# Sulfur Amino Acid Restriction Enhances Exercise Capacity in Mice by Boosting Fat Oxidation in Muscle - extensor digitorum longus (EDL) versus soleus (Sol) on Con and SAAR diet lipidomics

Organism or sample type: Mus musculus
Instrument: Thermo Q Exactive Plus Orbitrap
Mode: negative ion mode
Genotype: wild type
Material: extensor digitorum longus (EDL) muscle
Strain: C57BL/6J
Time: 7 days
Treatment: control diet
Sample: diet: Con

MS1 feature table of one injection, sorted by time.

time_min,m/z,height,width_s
15.69,628.483,4.5e5,7
15.69,816.577,4.1e5,22
15.69,397.227,3.7e5,8
15.69,749.704,3.6e5,12
15.69,215.129,3.5e5,12
15.69,257.140,3.3e5,12
15.69,671.491,3.3e5,10
15.69,259.119,3.1e5,11
15.69,463.284,3.0e5,11
15.69,201.904,3.0e5,10
15.69,828.657,3.0e5,10
15.69,201.077,2.9e5,10
15.69,273.134,2.9e5,17
15.69,870.564,2.8e5,10
15.69,463.378,2.8e5,6
15.69,840.576,2.8e5,29
15.69,808.280,2.8e5,6
15.69,315.181,2.7e5,11
15.69,693.677,2.7e5,6
15.69,733.708,2.7e5,17
15.69,231.087,2.6e5,12
15.69,202.903,2.6e5,8
15.69,220.147,2.6e5,19
15.69,668.516,2.6e5,8
15.69,315.145,2.6e5,10
15.69,257.103,2.4e5,11
15.69,317.161,2.3e5,12
15.69,217.108,2.0e5,10
15.69,794.687,1.9e5,10
15.69,301.129,1.8e5,14
15.69,551.541,1.8e5,24
15.69,343.213,1.8e5,11
15.69,417.213,1.7e5,10
15.69,203.905,1.6e5,6
15.69,283.192,1.5e5,12
15.69,327.145,1.5e5,8
15.69,269.140,1.5e5,15
15.69,255.087,1.4e5,17
15.69,343.176,1.4e5,10
15.71,242.176,8.3e5,8
15.71,598.517,8.2e5,18
15.71,745.609,7.9e5,10
15.71,650.574,7.6e5,12
15.71,784.547,6.4e5,7
15.71,831.664,6.1e5,8
15.71,245.103,4.7e5,12
15.71,285.207,4.6e5,12
15.71,201.113,4.6e5,11
15.71,626.530,4.5e5,7
15.71,333.156,4.4e5,11
15.71,830.629,4.2e5,10
15.71,249.150,4.0e5,10
15.71,243.160,3.7e5,12
15.71,789.735,3.6e5,8
15.71,243.124,3.6e5,12
15.71,229.145,3.4e5,11
15.71,227.093,3.3e5,11
15.71,299.187,3.3e5,10
15.71,279.164,3.2e5,10
15.71,955.845,3.2e5,11
15.71,661.651,3.1e5,11
15.71,677.680,3.1e5,7
15.71,463.251,2.9e5,6
15.71,271.119,2.9e5,11
15.71,543.441,2.6e5,12
15.71,983.876,2.6e5,6
15.71,313.239,2.5e5,12
15.71,731.693,2.5e5,17
15.71,281.176,2.4e5,12
15.71,973.811,2.4e5,8
15.71,803.750,2.3e5,28
15.71,982.721,2.3e5,8
15.71,329.161,2.3e5,14
15.71,730.613,2.2e5,14
15.71,231.124,2.2e5,10
15.71,257.176,2.1e5,11
15.71,243.087,2.1e5,15
15.71,273.098,2.1e5,11
15.71,287.150,2.0e5,11
15.71,271.192,2.0e5,7
15.71,327.218,1.9e5,11
15.71,521.494,1.8e5,24
15.71,301.166,1.7e5,8
15.71,345.156,1.6e5,17
15.73,473.400,1.2e6,7
15.73,653.550,7.0e5,10
15.73,771.633,6.0e5,8
15.73,774.636,5.6e5,17
15.73,744.591,5.1e5,14
15.73,559.437,5.0e5,6
15.73,758.571,4.1e5,10
15.73,229.108,3.9e5,12
15.73,513.324,3.5e5,6
15.73,728.532,3.4e5,8
15.73,926.590,2.9e5,6
15.73,664.965,2.6e5,35
15.73,241.108,2.3e5,15
15.73,490.302,2.2e5,14
15.73,605.530,2.1e5,6
15.73,325.166,2.0e5,12
15.73,271.155,2.0e5,10
15.73,761.704,1.9e5,12
15.73,206.906,1.8e5,6
15.73,285.171,1.8e5,10
15.73,213.077,1.7e5,11
15.73,431.229,1.7e5,8
15.73,227.129,1.6e5,12
15.76,627.575,1.2e6,7
15.76,602.529,1.0e6,13
15.76,725.560,5.8e5,19
15.76,790.632,4.5e5,17
15.76,728.643,2.7e5,14
15.76,359.171,1.9e5,11
15.76,763.278,1.8e5,10
15.76,819.744,1.6e5,19
15.78,728.596,4.1e5,6
15.78,929.648,2.9e5,13
15.78,727.528,1.9e5,10
15.78,327.233,1.5e5,50
15.80,940.670,9.2e5,13
15.80,843.593,7.8e5,32
15.80,844.649,5.2e5,6
15.80,754.546,3.1e5,21
15.80,797.587,2.6e5,33
15.80,870.885,2.4e5,8
15.80,808.704,2.3e5,11
15.80,670.600,2.3e5,10
15.80,673.575,2.2e5,8
15.80,768.672,2.1e5,10
15.80,646.557,1.6e5,7
15.80,958.628,1.5e5,6
15.83,725.620,8.9e5,15
15.83,741.320,8.8e5,13
15.83,797.649,8.0e5,11
15.83,223.028,2.7e5,13
15.83,823.588,2.6e5,8
15.83,683.596,1.9e5,17
15.85,746.508,5.0e5,13
15.85,597.584,4.6e5,22
15.85,553.447,3.4e5,10
15.85,645.619,3.2e5,10
15.85,676.589,2.1e5,8
15.85,679.634,1.6e5,43
15.87,594.547,1.1e6,8
15.87,743.528,8.7e5,8
15.87,702.496,7.9e5,13
15.87,723.537,6.7e5,11
15.87,745.707,5.1e5,13
15.87,887.656,5.1e5,13
15.87,563.552,3.7e5,8
15.87,505.499,3.1e5,11
15.87,714.302,3.0e5,18
15.87,609.560,3.0e5,11
15.87,726.562,2.2e5,11
15.87,677.547,1.8e5,6
15.90,675.477,1.2e6,11
15.90,860.638,1.1e6,13
15.90,824.662,6.8e5,14
15.90,578.552,6.5e5,14
15.90,685.506,3.2e5,10
15.90,815.337,1.5e5,207
15.90,495.442,1.4e5,25
15.92,786.519,4.1e5,11
15.92,966.688,2.6e5,14
15.92,727.933,2.1e5,11
15.92,613.505,1.9e5,10
15.92,673.651,1.8e5,14
15.92,888.601,1.5e5,7
15.94,695.527,6.3e5,10
15.94,627.477,6.3e5,10
15.94,861.591,5.7e5,32
15.94,698.504,4.2e5,11
15.94,769.622,3.0e5,8
15.94,813.539,2.4e5,10
15.94,892.567,2.3e5,10
15.94,694.532,2.2e5,8
15.94,535.508,1.9e5,25
15.94,697.504,1.5e5,18
15.97,538.520,4.5e5,8
15.97,719.691,2.7e5,10
15.97,956.660,2.7e5,10
15.97,629.475,2.3e5,8
15.99,738.662,3.8e5,10
15.99,850.610,2.3e5,10
15.99,681.526,2.0e5,8
15.99,929.694,1.7e5,6
15.99,841.577,1.6e5,38
15.99,761.592,1.6e5,28
16.01,746.572,4.7e5,8
16.01,782.650,4.4e5,10
16.01,701.494,3.5e5,6
16.01,647.635,2.7e5,15
16.01,769.544,2.2e5,8
16.03,537.489,7.3e5,32
16.03,924.674,4.7e5,11
16.03,891.718,2.6e5,11
16.03,897.706,2.4e5,8
16.03,648.557,1.6e5,6
16.03,608.563,1.6e5,8
16.03,463.251,1.4e5,17
